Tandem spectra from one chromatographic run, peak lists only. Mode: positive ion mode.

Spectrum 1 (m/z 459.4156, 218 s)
0-10% at m/z 59.0746 88.0746.
10-50% at m/z 59.0613 100.1151 213.1866 338.2573 399.2523 403.2118.
50-100% at m/z 403.2430 459.4129.

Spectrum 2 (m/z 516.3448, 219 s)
0-10% at m/z 219.1740 323.2231 343.2427 343.2617 396.2657 457.2857.
10-50% at m/z 100.1129.
50-100% at m/z 516.3395.

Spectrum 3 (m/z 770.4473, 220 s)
0-10% at m/z 100.1123 271.1296.
10-50% at m/z 184.0716 511.2413 671.3512 692.1445.
50-100% at m/z 710.3697.

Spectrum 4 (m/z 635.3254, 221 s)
0-10% at m/z 163.1095 215.1433 219.1738 223.0477 271.2006 279.1143 297.1224 335.1743 361.1049 411.0725 417.1783 519.1036.
10-50% at m/z 467.1349 523.2019 579.2629.
50-100% at m/z 635.3230.

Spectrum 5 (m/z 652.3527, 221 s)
0-10% at m/z 467.1343.
10-50% at m/z 523.1981 579.2597 652.3511.
50-100% at m/z 635.3231.

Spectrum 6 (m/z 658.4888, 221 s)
0-10% at m/z 100.1133 133.0637 133.0681 133.0768 459.2655 559.2903 559.3154 559.3387 598.4175.
10-50% at m/z 177.0909.
50-100% at m/z 658.4937.

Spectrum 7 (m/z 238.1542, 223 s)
0-10% at m/z 84.0868 95.0263 111.0878 136.9180 221.1437.
10-50% at m/z 84.0791 155.0865 178.0540 196.9171 197.1248.
50-100% at m/z 196.1467 238.1536.

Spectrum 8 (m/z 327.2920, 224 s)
0-10% at m/z 83.0884 153.0665 153.0743 215.0424 309.2758 310.1823.
10-50% at m/z 77.0403 100.1113 152.0623 168.0567 215.0258 228.0953 229.1013 233.0361 251.0458.
50-100% at m/z 98.9843 174.9902 251.0005.

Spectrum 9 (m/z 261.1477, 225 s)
0-10% at m/z 220.0650.
10-50% at m/z 96.9606 140.0027 141.0384 159.0328 160.0350.
50-100% at m/z 98.9767 99.9809.

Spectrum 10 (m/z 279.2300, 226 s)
0-10% at m/z 88.1139 159.0717 173.0530 205.0884 219.0175 279.2321.
10-50% at m/z 219.0547 219.0897.
50-100% at m/z 98.9765 149.0234 158.9957 159.0336 201.0458.

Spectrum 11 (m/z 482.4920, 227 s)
0-10% at m/z 89.0597 177.1105 271.2675.
10-50% at m/z 88.0772 100.1148 297.1575 327.2798 341.3034 383.3351 419.3990 429.3777 447.3944 465.3427 465.3718 465.4312.
50-100% at m/z 88.1148 283.1771 328.2904.

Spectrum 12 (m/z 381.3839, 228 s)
0-10% at m/z 103.1334.
10-50% at m/z 83.0821 84.0808 101.1117 121.0260 143.1515 172.9360 172.9478 185.0936 195.0891 197.1259 208.1450 214.9914 215.0235 282.2182 298.1378 336.3197.
50-100% at m/z 260.9569.

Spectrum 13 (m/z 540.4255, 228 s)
10-50% at m/z 123.1183 133.0630 165.0903 213.1710 379.3166 379.3564.
50-100% at m/z 253.1125 445.3850 523.3885 523.4095.

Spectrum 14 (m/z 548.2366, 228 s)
0-10% at m/z 117.0386 191.0531.
10-50% at m/z 133.0151 159.0831 175.0773 291.1428 355.0691 531.2087 531.2672.
50-100% at m/z 217.1255 548.2382.

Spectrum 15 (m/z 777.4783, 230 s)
0-10% at m/z 163.1112 217.1589 306.1125 468.2167 592.2731 616.1631 616.1946 617.1789 618.1781 630.3149 686.3805.
10-50% at m/z 179.1062 524.2786 704.3829 742.4438.
50-100% at m/z 219.1743 648.3285 777.4814.

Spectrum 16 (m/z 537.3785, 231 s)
0-10% at m/z 59.0644 88.1094 143.0806 417.1628 438.2639 520.2487.
10-50% at m/z 111.0416 129.0531 147.0621 239.2352 282.0507.
50-100% at m/z 385.2954 403.3091 537.3834.

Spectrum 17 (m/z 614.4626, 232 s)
0-10% at m/z 133.0641 281.2459 415.2382 429.2354 430.9753 489.0454 555.1486 563.3270 569.3585 597.4910 597.5145.
10-50% at m/z 177.0901.
50-100% at m/z 614.4608.

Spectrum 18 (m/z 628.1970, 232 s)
0-10% at m/z 207.0323 593.1578 611.1666.
10-50% at m/z 223.0617 266.9981 281.0515 297.0834 341.0168 429.0891 445.1191.
50-100% at m/z 355.0699 371.1017 628.1932.

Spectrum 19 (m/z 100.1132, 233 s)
50-100% at m/z 55.0581 83.0877 100.1138.

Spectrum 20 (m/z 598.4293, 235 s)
0-10% at m/z 318.1791 429.3758 447.3796 470.3680 471.3905 527.4825 545.3827 545.4696 545.4935 563.4909 581.2842 581.3696 581.4024 581.4212 581.4968 581.5219.
50-100% at m/z 405.3752 598.4270.

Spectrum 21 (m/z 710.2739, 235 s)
0-10% at m/z 83.0890 537.0091 611.2822 611.3019 648.1724 675.0706.
10-50% at m/z 100.1136 650.1217 650.1448.
50-100% at m/z 710.2715.

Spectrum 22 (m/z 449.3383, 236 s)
0-10% at m/z 366.1939.
50-100% at m/z 59.0635 449.3398.

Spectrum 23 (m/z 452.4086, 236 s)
0-10% at m/z 88.0744 100.1136 319.2534 393.2166.
10-50% at m/z 133.0864 174.1465 239.1534 435.3985.
50-100% at m/z 417.3741 435.3757 452.4054.

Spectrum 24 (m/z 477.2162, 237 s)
0-10% at m/z 135.0195 147.0225 183.0371 183.0577 379.1266 435.1976.
10-50% at m/z 117.0138 165.0335 379.1057 417.1560.
50-100% at m/z 229.0032 435.1653 477.2142.

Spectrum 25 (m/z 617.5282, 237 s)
0-10% at m/z 89.1219.
10-50% at m/z 88.1166 227.1732 319.2217 337.1956 337.2168 473.2825 499.1393 558.1387 559.3530 599.4149 600.4036 615.4490.
50-100% at m/z 59.0628 319.1937 558.1644.

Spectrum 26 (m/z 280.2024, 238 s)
10-50% at m/z 99.9789 149.0251 158.9971 159.0301 159.9969 160.0403 196.1077 201.0345 201.0463 219.0908 220.0235 220.0685 221.1303.
50-100% at m/z 98.9768 150.0289 202.0493 238.1622 280.2005.

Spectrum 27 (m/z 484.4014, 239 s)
10-50% at m/z 249.1887.
50-100% at m/z 100.1154 323.2166.

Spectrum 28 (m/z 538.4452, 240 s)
0-10% at m/z 283.0486 439.2431 451.2614 521.4485.
10-50% at m/z 100.1138 223.0636 386.3063.
50-100% at m/z 538.4443.

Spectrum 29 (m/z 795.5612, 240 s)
0-10% at m/z 100.1115 221.1859 269.0986 413.2751 490.1954 647.3217 696.3160.
10-50% at m/z 184.0750 220.1785 737.3909 751.3877.
50-100% at m/z 696.3448.

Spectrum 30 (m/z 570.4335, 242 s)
0-10% at m/z 100.1150 133.0637 371.2015 371.2241 471.2744 471.2959 489.4755 553.4084 553.4930.
10-50% at m/z 177.0914 385.2191 517.4681.
50-100% at m/z 570.4314.

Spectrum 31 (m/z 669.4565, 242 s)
0-10% at m/z 59.0658 119.0911 238.1696.
10-50% at m/z 570.3821 596.3586.
50-100% at m/z 219.1737 669.4665.

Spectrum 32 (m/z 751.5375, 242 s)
10-50% at m/z 184.0751 691.4068.
50-100% at m/z 100.1132 616.1913.

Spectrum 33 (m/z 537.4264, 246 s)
0-10% at m/z 151.0746 279.1193 337.2013 375.3012 410.2392 416.0471 417.1490 433.2998 477.3019 477.3463.
10-50% at m/z 59.0636.
50-100% at m/z 537.4251.

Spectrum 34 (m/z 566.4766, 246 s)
0-10% at m/z 419.3509.
10-50% at m/z 88.1136 479.3740.
50-100% at m/z 369.3510.

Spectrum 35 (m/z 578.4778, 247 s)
0-10% at m/z 100.1126 153.0551 293.2130 307.2281 391.3220.
10-50% at m/z 419.3522 461.3633 543.4720 561.4869.
50-100% at m/z 479.3735 578.4807.

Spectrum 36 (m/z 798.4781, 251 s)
0-10% at m/z 119.0860 149.0236 184.0764 279.1644 285.1602 417.2320 431.2360 657.5181 694.4000 699.3457 699.3790 716.4009 736.4747 738.4217 780.5430 780.5737.
10-50% at m/z 391.2856.
50-100% at m/z 798.4754.

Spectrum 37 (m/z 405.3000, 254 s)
0-10% at m/z 85.1025 238.9165 241.0246 322.1834.
10-50% at m/z 57.0716 71.0884 71.0927 113.1360 127.1507 257.0443 275.1702 322.2034 363.2096.
50-100% at m/z 149.0232.

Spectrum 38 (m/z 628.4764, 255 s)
0-10% at m/z 104.1066 119.0855 133.0645 331.3029 415.2354 569.3593 611.4085 611.4654.
10-50% at m/z 177.0909 611.4339.
50-100% at m/z 628.4774.

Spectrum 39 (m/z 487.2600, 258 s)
0-10% at m/z 83.0493 159.0214 171.1193 211.0570 215.0818 252.9691 297.0005 320.9248 323.1822 338.9686 339.0606 364.9020 382.9438 424.9701 426.9608 427.3010.
10-50% at m/z 353.1859.
50-100% at m/z 487.2601.

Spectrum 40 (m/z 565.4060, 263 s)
0-10% at m/z 233.1006 234.1053 267.9868 283.2078 307.1183 308.1376 361.2470 371.1054 473.3399 505.2885 547.4117 548.3202.
10-50% at m/z 159.0818 160.0835 372.1002 431.3344 478.1977.
50-100% at m/z 565.4028.

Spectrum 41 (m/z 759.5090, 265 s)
0-10% at m/z 177.1277 653.3754 655.3936 742.4514 742.4871 742.5063.
10-50% at m/z 184.0744.
50-100% at m/z 219.1738 759.4982.

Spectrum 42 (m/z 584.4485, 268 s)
0-10% at m/z 100.1165 133.0667 133.1035 219.1677 247.0016 414.3311 437.3056 462.2722 483.2060 485.3118 492.3611 524.3597 549.3979 567.4081 567.4370.
10-50% at m/z 177.0909 371.2087.
50-100% at m/z 584.4517.

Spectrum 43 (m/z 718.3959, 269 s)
0-10% at m/z 100.1138 619.1788 619.3042.
10-50% at m/z 184.0679 615.3923 658.3649.
50-100% at m/z 718.4063.

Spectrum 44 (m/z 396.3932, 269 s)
0-10% at m/z 88.1144 379.2330.
50-100% at m/z 59.0630 396.3940.

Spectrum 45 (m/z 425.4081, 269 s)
0-10% at m/z 208.1715 309.2726 338.2056.
50-100% at m/z 88.0764 88.1140 425.4068.

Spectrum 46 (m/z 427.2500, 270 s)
0-10% at m/z 100.1188 101.1154 262.8713 267.2695.
10-50% at m/z 164.9873 179.0013 247.0615.
50-100% at m/z 427.2523.

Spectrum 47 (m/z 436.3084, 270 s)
0-10% at m/z 167.0375 419.3234.
10-50% at m/z 149.0234 376.2875 391.2805 436.3089.
50-100% at m/z 419.1642.

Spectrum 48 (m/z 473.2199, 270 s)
0-10% at m/z 147.1174 165.0307 229.0039 305.0339.
10-50% at m/z 147.0210 361.0975 473.2227.
50-100% at m/z 417.1599.

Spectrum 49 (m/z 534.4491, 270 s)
0-10% at m/z 474.2287.
10-50% at m/z 88.1168 100.1158 397.0462 427.0798 435.3402 435.3522 439.1342 452.3842 474.2555 474.3225 517.2299 517.4498.
50-100% at m/z 433.1595 534.4462.

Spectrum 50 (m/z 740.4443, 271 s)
0-10% at m/z 324.3204 620.3979 641.3968.
10-50% at m/z 88.1124 447.1792 678.3602.
50-100% at m/z 653.3386.

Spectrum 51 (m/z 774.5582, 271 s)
10-50% at m/z 184.0736 756.5598.
50-100% at m/z 774.5588.

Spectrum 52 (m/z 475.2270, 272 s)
0-10% at m/z 147.0205 148.0246 361.1058 362.0976 363.0990 417.1639.
10-50% at m/z 418.1642.
50-100% at m/z 419.1662 475.2279.

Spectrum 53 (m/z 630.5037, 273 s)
0-10% at m/z 119.0882 589.4048.
10-50% at m/z 100.1106 261.1133 531.2681.
50-100% at m/z 630.5024.

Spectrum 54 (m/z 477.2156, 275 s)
0-10% at m/z 477.2198.
10-50% at m/z 215.1449 223.0530 271.2066 279.1152 305.0345 361.0988.
50-100% at m/z 335.1785 417.1609.

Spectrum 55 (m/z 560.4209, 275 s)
0-10% at m/z 88.0797 361.1030 417.2564 417.2650.
10-50% at m/z 88.1130 361.1988 473.3192.
50-100% at m/z 560.4279.

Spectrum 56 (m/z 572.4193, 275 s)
0-10% at m/z 83.0875 100.1124 271.2086 279.1085 279.1233 305.0270 305.1379 361.0958 414.2648 451.3401 473.2237 570.6019.
10-50% at m/z 335.1777 361.1957 417.1616 417.2603 473.3172.
50-100% at m/z 572.4222.

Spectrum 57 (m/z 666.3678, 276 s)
0-10% at m/z 565.2505.
10-50% at m/z 509.1873.
50-100% at m/z 621.3109 666.3684.

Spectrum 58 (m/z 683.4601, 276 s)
0-10% at m/z 566.2545.
10-50% at m/z 510.1893 511.1916 567.2536 622.3152.
50-100% at m/z 623.3164.

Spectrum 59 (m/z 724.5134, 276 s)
0-10% at m/z 101.1161 103.0876 104.0728 622.2868 624.3032 625.4039 667.1903.
10-50% at m/z 100.1127 102.1292 103.1311 184.0740 622.3114.
50-100% at m/z 623.3188 683.2316.

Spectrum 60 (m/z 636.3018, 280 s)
0-10% at m/z 622.3123.
10-50% at m/z 509.1805 565.2505 636.2990.
50-100% at m/z 621.3033.

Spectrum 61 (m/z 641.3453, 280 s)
0-10% at m/z 567.2533 623.3161.
10-50% at m/z 511.1904 512.1933 568.2572 641.3444.
50-100% at m/z 624.3180.

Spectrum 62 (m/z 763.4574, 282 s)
0-10% at m/z 143.1183.
10-50% at m/z 703.2972 763.4509.
50-100% at m/z 143.1548.

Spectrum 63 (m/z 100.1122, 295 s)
0-10% at m/z 53.0425.
50-100% at m/z 55.0580 83.0879 100.1144.

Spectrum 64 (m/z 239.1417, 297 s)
0-10% at m/z 77.0401 105.0347 113.0341 127.0803 128.0335 128.0415 155.0457 155.0835 157.0978 180.9825 197.1408 197.9850.
10-50% at m/z 110.0258 126.0933 127.0524 163.0756 197.0946.
50-100% at m/z 239.1413.

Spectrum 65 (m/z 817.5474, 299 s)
0-10% at m/z 163.1114 308.1243 364.1871 576.2670 582.3517.
10-50% at m/z 179.1067 219.1746 470.2274 526.2902 632.3316 688.3929 744.4562 800.5201.
50-100% at m/z 817.5470.

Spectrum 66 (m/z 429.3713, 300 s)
0-10% at m/z 101.1113 102.1260.
10-50% at m/z 177.0901 429.3753.
50-100% at m/z 165.0929 429.3667.

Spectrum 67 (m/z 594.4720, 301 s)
0-10% at m/z 83.0917.
10-50% at m/z 100.1141 445.3606.
50-100% at m/z 594.4650.

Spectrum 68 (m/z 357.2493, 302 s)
0-10% at m/z 57.0729 88.1135 100.1093 104.1118 121.0988 184.0743.
10-50% at m/z 162.9480 236.2375 348.2435.
50-100% at m/z 357.2463.

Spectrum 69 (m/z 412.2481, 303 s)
10-50% at m/z 83.0886.
50-100% at m/z 100.1135 412.2526.

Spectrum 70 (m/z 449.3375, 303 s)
0-10% at m/z 298.2824 350.2052 350.3445 366.2375.
10-50% at m/z 350.3328.
50-100% at m/z 59.0642 449.3410.

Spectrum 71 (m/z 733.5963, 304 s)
10-50% at m/z 184.0734 733.5960.
50-100% at m/z 675.5434.

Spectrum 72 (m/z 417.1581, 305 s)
0-10% at m/z 133.0948 159.0783 165.0260 229.0053 279.1126 348.2529.
10-50% at m/z 147.0192 223.0561 335.1855 357.2554 361.0995.
50-100% at m/z 417.1610.

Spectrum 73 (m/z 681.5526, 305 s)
0-10% at m/z 468.4841 474.4615 492.4783 509.1877 565.2449 622.3210.
10-50% at m/z 498.4803 621.3101 622.4802.
50-100% at m/z 681.5521.

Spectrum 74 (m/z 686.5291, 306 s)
0-10% at m/z 413.2499 514.5005.
10-50% at m/z 184.0730 514.4565 638.4574.
50-100% at m/z 675.5438 686.5293.

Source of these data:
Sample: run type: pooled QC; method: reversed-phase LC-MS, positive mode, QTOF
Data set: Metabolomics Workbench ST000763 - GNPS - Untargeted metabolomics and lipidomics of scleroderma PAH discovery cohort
